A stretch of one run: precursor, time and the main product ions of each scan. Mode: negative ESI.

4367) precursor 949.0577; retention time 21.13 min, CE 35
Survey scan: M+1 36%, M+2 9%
{299.1107, 7},{601.0920, 3},{884.9734, 8},{894.9055, 2},{902.8500, 9},{912.7967, 56},{930.1827, 10},{930.8991, 100}

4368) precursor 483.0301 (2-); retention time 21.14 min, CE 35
{169.0065, 3},{211.2868, 3},{271.1842, 3},{284.9601, 2},{298.9391, 2},{331.2661, 6},{439.1648, 7},{447.0594, 83},
{450.9943, 100},{452.1162, 15},{453.2561, 2},{455.2174, 2},{460.0210, 2},{464.8108, 54},{473.9528, 17},{634.9573, 6},
{754.3503, 2}

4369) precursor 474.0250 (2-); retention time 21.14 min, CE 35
{437.9953, 2},{443.1537, 3},{450.9845, 7},{452.0119, 10},{456.1037, 6},{464.9463, 100}

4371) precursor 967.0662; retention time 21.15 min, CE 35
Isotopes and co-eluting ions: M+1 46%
{301.1584, 17},{302.0753, 3},{303.1270, 2},{446.2178, 2},{614.9985, 3},{633.0295, 4},{904.7231, 3},{933.1953, 3},
{934.1614, 19},{934.9268, 100},{948.7542, 8}

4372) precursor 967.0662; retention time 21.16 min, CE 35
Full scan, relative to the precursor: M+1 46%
{301.1354, 18},{302.1593, 5},{303.0623, 5},{445.0469, 2},{461.9852, 3},{633.1243, 2},{934.0949, 9},{934.9267, 100},
{935.9309, 17},{948.2570, 4},{949.0669, 4},{949.7818, 4}

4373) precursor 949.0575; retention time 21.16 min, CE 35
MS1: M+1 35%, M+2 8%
{299.0416, 9},{868.9240, 4},{884.7923, 5},{894.7409, 3},{902.9296, 9},{912.7281, 70},{930.6937, 100}

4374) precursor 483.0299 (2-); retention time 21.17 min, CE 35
{271.0807, 2},{301.3319, 3},{411.1686, 2},{423.3625, 3},{435.0502, 2},{443.1997, 4},{447.0321, 100},{450.9207, 73},
{451.8227, 7},{460.6577, 7},{462.0523, 2},{464.9091, 66},{468.6432, 3},{469.6865, 2},{474.0137, 22},{595.1381, 4},
{634.5314, 4},{635.1342, 7},{674.0400, 3},{767.1277, 2},{822.9387, 2}

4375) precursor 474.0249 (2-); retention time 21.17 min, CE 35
{443.0652, 3},{451.0956, 6},{452.0889, 11},{455.9836, 4},{464.9737, 100}

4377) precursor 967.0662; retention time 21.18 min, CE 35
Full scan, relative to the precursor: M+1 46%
{284.1768, 2},{301.1276, 14},{303.1624, 3},{445.0941, 4},{447.2153, 2},{614.8932, 3},{633.0942, 9},{766.9894, 4},
{815.0270, 3},{916.9211, 6},{934.3609, 23},{935.0204, 100},{948.8795, 11}

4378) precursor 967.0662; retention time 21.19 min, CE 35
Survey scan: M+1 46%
{301.0788, 13},{303.0728, 3},{446.0649, 2},{906.0970, 2},{923.6740, 3},{934.8264, 100},{935.9791, 24},{944.4375, 2},
{949.0042, 14},{949.9620, 7}

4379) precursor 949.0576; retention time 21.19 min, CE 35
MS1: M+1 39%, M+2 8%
{299.0422, 7},{600.9749, 4},{876.9197, 2},{884.7994, 4},{894.7278, 5},{902.7676, 8},{912.7811, 63},{930.1732, 4},
{930.8261, 100}

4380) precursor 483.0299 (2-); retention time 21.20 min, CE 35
{168.9905, 4},{263.5319, 4},{271.0968, 6},{300.0925, 3},{331.1239, 4},{392.5721, 2},{404.9651, 3},{425.3319, 3},
{434.0993, 3},{439.2478, 5},{447.0362, 52},{451.0534, 72},{451.9943, 24},{453.6501, 4},{455.1751, 3},{461.3114, 2},
{464.9461, 100},{469.0316, 5},{474.0550, 29},{635.0473, 6}

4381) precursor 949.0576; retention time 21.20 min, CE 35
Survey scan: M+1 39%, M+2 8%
{299.0112, 6},{300.1101, 2},{885.9175, 4},{895.8502, 3},{903.8976, 8},{912.8982, 13},{913.8425, 71},{930.9068, 21},
{931.8264, 100}

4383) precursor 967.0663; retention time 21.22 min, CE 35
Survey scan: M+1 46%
{300.0736, 3},{301.1165, 17},{302.0486, 3},{303.0093, 3},{445.0112, 6},{600.8983, 2},{613.8835, 4},{859.2659, 4},
{904.6591, 4},{916.6718, 3},{923.1048, 2},{932.8657, 4},{934.1470, 25},{934.9914, 100},{948.2703, 5},{948.8760, 21}

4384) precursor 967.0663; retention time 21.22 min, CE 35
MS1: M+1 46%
{301.0367, 13},{302.0353, 7},{443.7451, 3},{450.8122, 2},{462.9604, 2},{464.0630, 7},{495.1902, 2},{632.9922, 3},
{633.9446, 7},{888.0480, 4},{905.9447, 5},{932.9817, 2},{934.8457, 100},{935.7985, 15},{948.7881, 10},{949.9016, 13}

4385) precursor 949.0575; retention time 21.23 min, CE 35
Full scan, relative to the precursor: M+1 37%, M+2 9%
{299.0827, 6},{884.9208, 3},{894.9879, 2},{902.8231, 7},{912.7409, 59},{930.7300, 100}

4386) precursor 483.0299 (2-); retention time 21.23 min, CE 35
{263.1237, 4},{299.8837, 5},{330.9527, 7},{339.4038, 6},{377.1306, 3},{404.9806, 6},{423.2337, 3},{437.0210, 4},
{439.1510, 9},{443.2162, 3},{447.1071, 47},{451.0009, 100},{451.9839, 25},{456.2326, 13},{464.9868, 71},{469.1311, 3},
{473.8970, 28},{634.8995, 6},{753.2316, 2}

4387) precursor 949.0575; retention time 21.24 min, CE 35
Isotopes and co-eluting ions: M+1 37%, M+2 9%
{298.9694, 6},{300.0791, 3},{869.8602, 2},{885.4029, 3},{886.0696, 4},{895.8486, 2},{903.4211, 3},{904.0490, 7},
{913.1396, 14},{913.9285, 71},{931.1788, 34},{931.8539, 100}

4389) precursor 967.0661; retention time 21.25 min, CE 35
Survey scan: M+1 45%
{301.1666, 14},{302.1901, 6},{303.1178, 4},{364.2267, 5},{407.0048, 3},{444.9384, 3},{614.9614, 2},{633.2216, 5},
{648.4218, 2},{654.4794, 3},{724.4573, 2},{765.2432, 2},{805.0571, 3},{876.8708, 2},{898.8500, 2},{904.8991, 12},
{922.9609, 5},{930.9025, 2},{933.9933, 20},{934.9854, 100},{944.8058, 3},{948.8351, 35}

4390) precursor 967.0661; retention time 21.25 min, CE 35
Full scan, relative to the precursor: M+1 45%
{300.9648, 11},{302.1176, 6},{302.9291, 5},{314.9893, 2},{433.0776, 3},{465.2155, 3},{615.0672, 13},{615.7559, 3},
{634.3844, 5},{647.5921, 5},{668.9442, 3},{782.9406, 4},{786.9738, 5},{796.8890, 5},{797.9310, 5},{874.1571, 7},
{877.5744, 7},{887.5713, 16},{905.0546, 8},{905.8740, 20},{906.9853, 7},{931.7733, 7},{934.8436, 100},{936.0063, 36},
{945.9285, 4},{948.8862, 37},{949.8770, 46}

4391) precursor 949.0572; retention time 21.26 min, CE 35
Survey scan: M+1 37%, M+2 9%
{299.0641, 6},{868.9987, 2},{884.9210, 3},{894.8934, 2},{902.8318, 8},{912.8466, 66},{930.7197, 100}

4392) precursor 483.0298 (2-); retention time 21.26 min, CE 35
{169.2546, 3},{209.3081, 2},{237.8771, 4},{285.3185, 2},{301.0105, 7},{303.3893, 8},{331.1453, 10},{391.2888, 7},
{404.7241, 4},{407.2274, 4},{436.4182, 6},{437.4237, 2},{439.1507, 22},{445.1295, 11},{446.8476, 48},{451.0433, 100},
{452.0365, 21},{456.0828, 11},{460.9947, 15},{464.9334, 55},{468.9071, 7},{473.9362, 54},{474.7031, 9},{594.8126, 3},
{613.1349, 3},{639.1519, 3},{744.9465, 4},{765.9850, 3}

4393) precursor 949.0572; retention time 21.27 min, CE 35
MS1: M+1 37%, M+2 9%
{271.1031, 2},{298.9506, 10},{300.0702, 5},{317.0430, 2},{869.8351, 2},{886.0032, 4},{895.9211, 3},{903.1362, 3},
{903.9387, 10},{912.9455, 18},{913.9044, 87},{931.1138, 50},{931.8156, 100}

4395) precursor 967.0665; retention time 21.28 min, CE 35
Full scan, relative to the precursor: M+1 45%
{301.0563, 13},{303.0511, 5},{433.4374, 3},{522.1658, 7},{545.0043, 2},{613.7447, 4},{632.9755, 18},{717.3451, 5},
{772.7238, 2},{781.9120, 4},{817.5233, 3},{847.2490, 3},{863.3603, 3},{887.0222, 4},{902.6282, 3},{904.6633, 6},
{905.3194, 6},{905.9383, 4},{934.3252, 19},{935.0628, 100},{935.8078, 4},{948.7513, 23}

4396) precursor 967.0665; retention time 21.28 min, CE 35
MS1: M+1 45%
{300.1928, 7},{300.9165, 4},{303.1416, 4},{350.0527, 3},{444.7268, 4},{463.3962, 3},{464.3511, 6},{632.8323, 4},
{634.8766, 5},{659.1957, 3},{727.8728, 7},{838.5031, 3},{843.2735, 4},{848.9352, 4},{862.1442, 3},{868.1906, 3},
{876.9562, 4},{881.7275, 11},{887.7033, 6},{898.7090, 3},{904.6329, 6},{905.3225, 22},{931.2987, 16},{934.8708, 100},
{936.0362, 29},{948.6377, 27},{949.7621, 44},{950.7337, 4}

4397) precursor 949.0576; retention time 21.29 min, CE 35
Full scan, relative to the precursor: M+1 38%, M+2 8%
{271.1126, 2},{299.0401, 8},{884.9454, 4},{894.9003, 3},{902.7979, 7},{912.7602, 70},{930.1743, 14},{930.8409, 100}

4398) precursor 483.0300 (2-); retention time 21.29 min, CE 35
{205.0649, 3},{211.1077, 2},{228.1964, 2},{260.4529, 3},{270.8589, 3},{299.0920, 5},{301.2544, 5},{319.1234, 3},
{394.9021, 6},{423.2706, 3},{435.0888, 2},{439.1641, 27},{447.1033, 39},{451.0241, 82},{452.0806, 25},{453.3507, 4},
{464.4783, 9},{465.1248, 100},{468.7161, 5},{474.0859, 28},{603.2213, 3},{631.1089, 2},{701.0745, 3},{733.0599, 2}

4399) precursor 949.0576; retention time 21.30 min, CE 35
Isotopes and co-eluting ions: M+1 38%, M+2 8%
{298.9529, 7},{300.0680, 3},{869.7106, 2},{885.9996, 4},{896.0619, 2},{903.8563, 7},{912.7815, 15},{913.8134, 78},
{930.8722, 25},{931.7958, 100}

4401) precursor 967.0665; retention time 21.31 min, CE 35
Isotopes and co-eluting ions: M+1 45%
{300.8840, 9},{303.1385, 4},{409.3676, 3},{432.9243, 4},{446.1752, 7},{461.1412, 5},{586.3010, 4},{600.3887, 7},
{633.1027, 7},{705.6732, 5},{753.2225, 4},{823.0635, 4},{886.8729, 5},{904.9796, 14},{934.8534, 100},{936.9761, 4},
{948.6880, 37},{949.3056, 6}

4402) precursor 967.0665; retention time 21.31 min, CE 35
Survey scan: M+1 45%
{293.1730, 6},{301.0122, 10},{302.1355, 11},{465.1685, 9},{593.9139, 7},{607.3153, 6},{615.1476, 12},{735.7796, 6},
{746.1057, 6},{761.0270, 6},{780.5881, 12},{822.7751, 7},{835.1641, 6},{837.0750, 13},{887.9689, 18},{904.8729, 16},
{906.0093, 36},{906.7292, 6},{912.9412, 7},{930.8264, 11},{933.1374, 9},{934.2339, 10},{934.9884, 100},{935.8110, 53},
{943.1140, 12},{949.0665, 37},{949.9285, 16},{951.1342, 13}

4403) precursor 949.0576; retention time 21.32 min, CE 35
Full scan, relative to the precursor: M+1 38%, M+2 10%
{298.9558, 9},{600.8527, 2},{884.9135, 3},{894.9803, 2},{902.8026, 6},{912.2292, 7},{912.8708, 59},{930.7363, 100}

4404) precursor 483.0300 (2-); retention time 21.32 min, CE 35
{193.3234, 4},{195.0273, 5},{246.9470, 4},{247.9568, 6},{251.1454, 4},{271.0068, 4},{273.0679, 4},{289.0626, 5},
{320.4468, 4},{331.2097, 6},{376.3224, 5},{427.4643, 5},{431.2144, 5},{438.0642, 7},{439.1929, 27},{447.0545, 100},
{451.0381, 91},{452.0617, 86},{453.7425, 15},{454.8807, 7},{461.2958, 11},{464.9844, 89},{469.0762, 29},{473.8967, 34},
{474.6267, 5},{484.7220, 11},{612.8340, 5},{635.2679, 8}

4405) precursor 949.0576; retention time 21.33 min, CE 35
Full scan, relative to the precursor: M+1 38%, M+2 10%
{299.0200, 8},{300.0505, 3},{885.9288, 5},{895.9075, 2},{903.1822, 2},{903.9637, 8},{913.2495, 26},{913.9910, 64},
{931.0183, 22},{931.8525, 100}

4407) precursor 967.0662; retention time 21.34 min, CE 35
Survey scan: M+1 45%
{301.0556, 27},{623.2992, 19},{636.1502, 6},{736.6649, 12},{822.3091, 12},{887.2087, 10},{905.0645, 17},{916.8917, 27},
{920.2591, 10},{923.0451, 17},{934.9125, 100},{948.8455, 39}

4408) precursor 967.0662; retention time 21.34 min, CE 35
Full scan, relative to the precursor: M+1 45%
{300.9317, 20},{302.1995, 11},{462.3828, 16},{503.9182, 11},{541.2111, 12},{542.7997, 24},{747.0130, 19},{753.2157, 9},
{760.3868, 10},{786.6698, 9},{808.9840, 28},{876.6661, 26},{882.6392, 14},{883.4581, 11},{886.9811, 19},{891.3983, 31},
{905.7336, 100},{916.4883, 24},{923.1789, 12},{924.0803, 30},{927.9919, 25},{930.8423, 16},{934.6475, 68},{935.7279, 83},
{942.6375, 17},{948.5859, 37},{949.8484, 41},{954.3254, 18}

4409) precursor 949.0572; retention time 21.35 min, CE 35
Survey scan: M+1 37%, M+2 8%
{299.0061, 8},{317.0077, 2},{595.0158, 2},{601.0007, 2},{868.9002, 2},{884.8080, 6},{894.8664, 3},{902.8824, 6},
{912.7389, 66},{930.7495, 100}

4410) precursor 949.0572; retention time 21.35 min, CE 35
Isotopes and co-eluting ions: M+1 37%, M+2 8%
{298.9955, 7},{299.9869, 3},{600.9877, 2},{602.0253, 3},{885.9900, 5},{895.8959, 2},{902.8569, 2},{903.9680, 8},
{912.9674, 18},{913.9538, 73},{930.8967, 24},{931.8035, 100}

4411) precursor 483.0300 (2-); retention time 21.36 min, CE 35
{301.9905, 4},{313.1240, 5},{355.1673, 3},{405.3706, 7},{416.3623, 4},{417.1215, 3},{431.0538, 5},{436.7959, 10},
{439.1258, 20},{447.0818, 51},{451.0695, 100},{452.1884, 67},{456.3883, 12},{460.9827, 6},{465.0548, 54},{468.9168, 10},
{474.0351, 65},{632.6262, 7},{657.2541, 5}

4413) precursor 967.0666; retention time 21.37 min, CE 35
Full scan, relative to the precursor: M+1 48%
{302.1820, 3},{311.0636, 7},{332.3236, 3},{338.9440, 4},{445.9642, 16},{451.3224, 9},{479.0169, 9},{546.1152, 7},
{559.2097, 6},{635.5300, 8},{689.6111, 14},{734.8745, 9},{798.8099, 7},{828.2682, 5},{841.1007, 5},{877.5864, 6},
{886.4033, 5},{887.0657, 10},{904.6132, 14},{906.1355, 10},{909.1891, 6},{930.8046, 10},{935.0283, 100},{942.7031, 17},
{948.9634, 29}

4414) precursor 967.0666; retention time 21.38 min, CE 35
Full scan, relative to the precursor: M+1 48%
{291.2452, 4},{303.0661, 9},{587.3315, 8},{593.2944, 8},{597.2601, 13},{685.1018, 6},{712.2179, 5},{740.9999, 5},
{815.0870, 5},{859.7933, 5},{880.4590, 8},{882.3092, 7},{887.7700, 10},{905.6261, 37},{906.8602, 5},{907.9228, 7},
{922.9584, 8},{923.8436, 4},{931.1998, 7},{933.8134, 7},{934.9921, 100},{936.0572, 27},{948.1241, 9},{949.1355, 56},
{949.9333, 3},{952.2651, 7}

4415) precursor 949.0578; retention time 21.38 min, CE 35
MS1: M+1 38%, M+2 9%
{299.1232, 10},{301.0106, 2},{317.1068, 2},{884.7706, 3},{894.8620, 2},{902.5244, 3},{903.1304, 4},{912.2241, 7},
{912.8500, 65},{930.7172, 100}

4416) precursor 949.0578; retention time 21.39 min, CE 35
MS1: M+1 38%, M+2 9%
{299.0821, 8},{300.0471, 4},{885.8936, 4},{895.9387, 3},{903.7390, 8},{913.3282, 32},{913.9471, 54},{930.9031, 23},
{931.7995, 100}

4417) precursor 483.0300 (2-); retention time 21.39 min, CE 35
{251.1633, 4},{270.9228, 7},{276.8786, 8},{284.9282, 4},{294.3428, 8},{301.0317, 9},{319.0922, 8},{331.1432, 6},
{366.0929, 6},{442.8551, 5},{447.1881, 56},{451.0311, 100},{452.1413, 21},{460.5536, 6},{464.9753, 39},{468.8126, 3},
{601.9016, 5},{610.0229, 6},{662.7638, 6}

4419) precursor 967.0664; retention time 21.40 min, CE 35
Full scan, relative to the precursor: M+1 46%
{464.8782, 8},{487.3374, 4},{513.1885, 4},{530.1197, 5},{541.0026, 4},{551.7788, 5},{618.7567, 4},{665.1921, 4},
{798.2066, 7},{805.1048, 5},{905.0869, 24},{923.5998, 4},{934.8586, 100},{948.9568, 33}

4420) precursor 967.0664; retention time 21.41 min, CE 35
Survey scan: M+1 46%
{529.2654, 11},{533.1114, 7},{615.4185, 7},{617.3041, 14},{632.8530, 6},{679.8505, 14},{736.6712, 9},{758.9828, 8},
{797.1955, 19},{815.1004, 11},{817.2327, 11},{833.2037, 14},{879.1943, 6},{888.1249, 29},{904.6998, 9},{905.9726, 67},
{906.7379, 7},{923.1582, 17},{931.6719, 8},{934.7842, 69},{938.2723, 7},{948.5424, 36},{949.6262, 100},{952.4045, 9}

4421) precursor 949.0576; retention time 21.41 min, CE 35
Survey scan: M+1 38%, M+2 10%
{299.1020, 9},{601.0213, 2},{884.7585, 5},{902.9479, 8},{912.8442, 69},{930.7375, 100}

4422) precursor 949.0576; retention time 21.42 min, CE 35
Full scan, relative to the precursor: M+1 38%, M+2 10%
{298.9401, 12},{300.0775, 5},{601.0908, 2},{602.0795, 3},{885.4135, 3},{886.1345, 3},{895.9376, 3},{903.1552, 3},
{903.9633, 10},{912.9684, 26},{913.8411, 89},{931.2048, 54},{931.8770, 100}

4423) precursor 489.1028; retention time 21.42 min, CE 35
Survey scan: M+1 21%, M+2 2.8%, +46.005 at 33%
{155.0728, 2},{163.1160, 11},{169.0907, 50},{173.1185, 10},{193.0576, 4},{289.1801, 2},{307.1318, 3},{319.1194, 11},
{325.0732, 100},{337.0523, 29},{343.0486, 68}

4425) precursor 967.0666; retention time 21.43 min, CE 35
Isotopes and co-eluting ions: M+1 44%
{300.8982, 33},{432.8719, 20},{463.0327, 13},{530.8714, 16},{600.6806, 43},{614.6222, 19},{689.1377, 23},{727.0864, 13},
{767.1691, 12},{821.6296, 13},{851.7218, 13},{879.5861, 20},{886.9548, 13},{904.8231, 60},{934.5293, 74},{935.2519, 31},
{948.9427, 100}

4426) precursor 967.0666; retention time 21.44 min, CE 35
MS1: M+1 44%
{300.8394, 21},{302.0843, 26},{373.3477, 21},{448.2988, 32},{565.2503, 39},{655.0926, 23},{723.7925, 19},{804.7609, 36},
{822.6529, 21},{842.8574, 44},{879.3691, 22},{888.0666, 100},{905.9355, 31},{923.9364, 11},{934.6183, 90},{935.8327, 51},
{950.0559, 74}

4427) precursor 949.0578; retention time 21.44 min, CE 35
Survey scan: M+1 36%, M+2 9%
{298.9811, 11},{601.0594, 3},{744.8133, 2},{884.8847, 3},{894.7498, 4},{902.7686, 9},{912.7996, 76},{930.7766, 100}

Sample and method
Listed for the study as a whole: Jatropha curcas, blank sample
Instrument: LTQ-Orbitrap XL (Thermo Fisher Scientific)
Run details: dev stage: stage 4; tissue: fruit; organism: Jatropha curcas
Study: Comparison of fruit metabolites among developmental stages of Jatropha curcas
